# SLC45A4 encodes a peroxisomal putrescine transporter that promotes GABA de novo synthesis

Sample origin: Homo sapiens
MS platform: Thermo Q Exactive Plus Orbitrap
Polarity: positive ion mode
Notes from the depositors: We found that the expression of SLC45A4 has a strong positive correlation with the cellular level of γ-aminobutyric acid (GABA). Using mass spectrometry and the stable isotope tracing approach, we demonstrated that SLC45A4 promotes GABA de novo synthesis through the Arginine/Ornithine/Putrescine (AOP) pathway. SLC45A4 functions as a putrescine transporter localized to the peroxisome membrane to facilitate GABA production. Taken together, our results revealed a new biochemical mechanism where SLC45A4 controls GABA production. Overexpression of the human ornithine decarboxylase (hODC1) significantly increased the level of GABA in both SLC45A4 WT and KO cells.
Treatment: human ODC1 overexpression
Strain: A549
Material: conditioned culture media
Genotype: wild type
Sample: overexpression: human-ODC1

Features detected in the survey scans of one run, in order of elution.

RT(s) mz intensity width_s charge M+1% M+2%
354 112.112 1.1e5 27 - - -
354 248.170 9.4e4 52 - - -
354 416.249 7.0e4 16 - - -
354 206.129 6.0e4 19 - - -
354 159.113 5.0e4 17 - - -
354 155.082 4.8e4 3 - - -
354 441.322 4.7e4 4 - - -
354 160.097 4.5e4 18 - - -
354 430.265 4.5e4 3 - - -
354 117.067 4.2e4 7 - - -
354 98.072 7.7e4 81 - - -
354 562.343 6.0e4 18 - - -
354 325.197 5.8e4 15 - - -
354 222.113 5.4e4 17 - - -
354 341.252 4.8e4 3 - - -
354 512.895 4.0e4 2 - - -
355 284.164 1.3e5 5 - - -
355 490.270 1.1e5 5 - - -
355 576.911 7.5e4 8 - - -
355 791.212 7.3e4 4 - - -
355 606.370 7.1e4 15 - - -
355 99.091 6.6e4 7 - - -
355 340.165 6.5e4 5 - - -
355 359.056 5.8e4 12 - - -
355 310.222 5.8e4 6 - - -
355 548.364 5.6e4 11 - - -
355 223.154 4.9e4 17 - - -
355 96.056 4.9e4 49 - - -
355 460.276 4.6e4 3 - - -
355 167.118 4.4e4 3 - - -
355 462.117 2.1e5 7 - - -
355 275.047 1.5e5 3 - - -
355 350.149 1.4e5 5 - - -
355 573.911 7.3e4 9 - - -
355 117.030 6.3e4 21 - - -
355 253.128 6.0e4 14 - - -
355 504.338 5.9e4 13 - - -
355 536.123 5.7e4 5 - - -
355 119.086 4.3e4 8 - - -
355 114.067 3.9e4 4 - - -
355 265.177 1.8e5 38 - - -
355 237.091 1.5e5 7 - - -
355 133.086 1.4e5 250 - - -
355 535.883 1.3e5 6 - - -
355 327.133 1.3e5 5 - - -
355 258.065 1.2e5 6 - - -
355 372.223 1.1e5 13 - - -
355 198.097 8.9e4 13 - - -
355 396.166 7.5e4 7 - - -
355 975.384 7.3e4 3 - - -
355 197.121 7.1e4 140 - - -
355 518.317 6.3e4 6 - - -
355 188.128 6.3e4 20 - - -
355 313.154 6.1e4 6 - - -
355 367.176 5.5e4 5 - - -
355 200.237 5.3e4 13 - - -
355 338.048 5.2e4 8 - - -
355 380.254 5.0e4 5 - - -
355 194.154 4.6e4 3 - - -
355 773.219 4.5e4 3 - - -
355 540.116 4.4e4 2 - - -
355 392.171 1.4e5 7 - - -
355 348.111 1.1e5 5 - - -
355 759.267 1.0e5 5 - - -
355 496.178 9.2e4 5 - - -
355 270.148 8.7e4 5 - - -
355 771.223 8.4e4 4 - - -
355 353.185 6.4e4 4 - - -
355 337.074 5.2e4 10 - - -
355 146.092 4.8e4 9 - - -
355 343.115 4.3e4 4 - - -
356 129.102 2.1e5 22 - - -
356 139.050 1.6e5 51 - - -
356 336.052 1.3e5 10 - - -
356 264.087 9.3e4 6 - - -
356 358.207 9.0e4 16 - - -
356 570.940 8.4e4 14 - - -
356 530.116 6.4e4 5 - - -
356 256.133 5.7e4 5 - - -
356 227.139 5.0e4 9 - - -
356 382.139 1.5e5 5 - - -
356 521.169 1.5e5 7 - - -
356 538.119 8.2e4 5 - - -
356 143.118 7.0e4 196 - - -
356 149.081 6.7e4 41 - - -
356 240.152 6.1e4 16 - - -
356 209.139 5.7e4 15 - - -
356 717.300 5.6e4 3 - - -
356 182.139 4.9e4 2 - - -
356 386.238 4.8e4 5 - - -
356 205.143 4.4e4 5 - - -
356 555.108 4.2e4 6 - - -
356 209.102 1.3e5 14 - - -
356 615.228 5.3e4 2 - - -
356 224.149 4.1e4 9 - - -
357 327.153 9.4e4 7 - - -
357 298.186 8.0e4 10 - - -
357 259.072 7.4e4 6 - - -
357 181.139 7.1e4 15 - - -
357 268.175 6.0e4 7 - - -
357 215.223 5.8e4 26 - - -
357 257.179 5.6e4 8 - - -
357 226.165 5.4e4 66 - - -
357 419.315 5.4e4 3 - - -
357 117.091 5.0e4 8 - - -
357 235.118 5.0e4 15 - - -
357 441.151 4.9e4 4 - - -
357 416.285 4.7e4 15 - - -
357 295.025 1.3e5 9 - - -
357 141.102 5.6e4 10 - - -
357 201.026 4.2e4 9 - - -
357 166.098 4.6e4 3 - - -
357 224.186 4.5e4 10 - - -
357 177.112 4.5e4 10 - - -
357 82.053 4.1e4 12 - - -
358 221.140 1.4e5 18 - - -
358 192.123 4.7e4 7 - - -
358 139.018 4.6e4 7 - - -
358 318.264 3.9e4 7 - - -
358 281.171 8.0e4 13 - - -
358 297.021 5.5e4 10 - - -
358 141.066 5.2e4 19 - - -
358 161.165 4.7e4 4 - - -
358 354.264 4.1e4 3 - - -
358 263.061 1.2e5 9 - - -
358 234.170 8.1e4 17 - - -
358 113.071 7.6e4 128 - - -
358 162.112 6.7e4 9 - - -
358 345.231 5.8e4 12 - - -
358 221.078 5.0e4 8 - - -
358 172.097 5.0e4 3 - - -
358 238.165 5.0e4 8 - - -
358 294.206 4.8e4 10 - - -
358 146.081 4.7e4 8 - - -
358 180.095 3.9e4 8 - - -
359 224.128 1.3e5 50 - - -
359 320.065 1.1e5 11 - - -
359 339.060 6.6e4 14 - - -
359 158.067 5.5e4 9 - - -
359 116.046 4.7e4 9 - - -
359 385.090 4.3e4 10 - - -
359 141.114 8.0e4 47 - - -
359 157.170 7.1e4 50 - - -
359 459.102 5.7e4 4 - - -
359 203.068 5.0e4 8 - - -
359 341.252 4.1e4 8 - - -
359 141.041 1.1e5 10 - - -
359 335.181 6.7e4 14 - - -
359 402.233 6.1e4 19 - - -
359 474.291 6.0e4 12 - - -
359 145.097 5.5e4 18 - - -
359 592.390 4.2e4 7 - - -
359 296.171 4.0e4 6 - - -
360 169.126 6.0e4 51 - - -
360 178.108 5.5e4 64 - - -
360 237.144 5.1e4 15 - - -
360 518.317 4.9e4 7 - - -
360 227.992 4.8e4 5 - - -
360 244.191 4.4e4 6 - - -
360 380.254 4.2e4 5 - - -
360 144.040 1.5e5 9 - - -
360 118.065 5.1e4 6 - - -
360 227.089 4.1e4 6 - - -
360 238.991 4.0e4 3 - - -
360 120.091 4.0e4 4 - - -
360 126.991 3.9e4 3 - - -
360 134.118 5.7e4 54 - - -
360 183.051 5.6e4 10 - - -
360 210.097 3.9e4 4 - - -
361 296.100 4.0e4 6 - - -
361 178.072 3.8e4 5 - - -
361 139.061 1.8e5 59 - - -
361 90.055 7.9e4 15 - - -
361 282.191 5.2e4 5 - - -
361 121.040 3.9e4 4 - - -
361 93.022 3.8e4 8 - - -
361 143.056 7.5e4 11 - - -
361 180.087 5.7e4 14 - - -
361 204.052 5.5e4 9 - - -
361 123.085 4.8e4 8 - - -
361 121.065 3.8e4 4 - - -
361 123.100 3.8e4 4 - - -
362 304.284 4.1e4 6 - - -
362 332.183 3.9e4 2 - - -
362 166.098 3.9e4 6 - - -
362 230.079 1.2e5 15 - - -
362 130.061 6.6e4 9 - - -
362 100.051 5.8e4 69 - - -
362 120.056 4.3e4 12 - - -
362 157.050 4.2e4 3 - - -
362 272.170 4.2e4 7 - - -
362 120.102 3.8e4 2 - - -
362 116.107 8.4e4 19 - - -
362 220.044 6.8e4 6 - - -
362 111.067 6.6e4 65 - - -
362 197.968 6.4e4 5 - - -
362 178.881 5.1e4 5 - - -
363 187.058 9.7e4 9 - - -
363 253.044 9.2e4 6 - - -
363 146.118 6.0e4 50 - - -
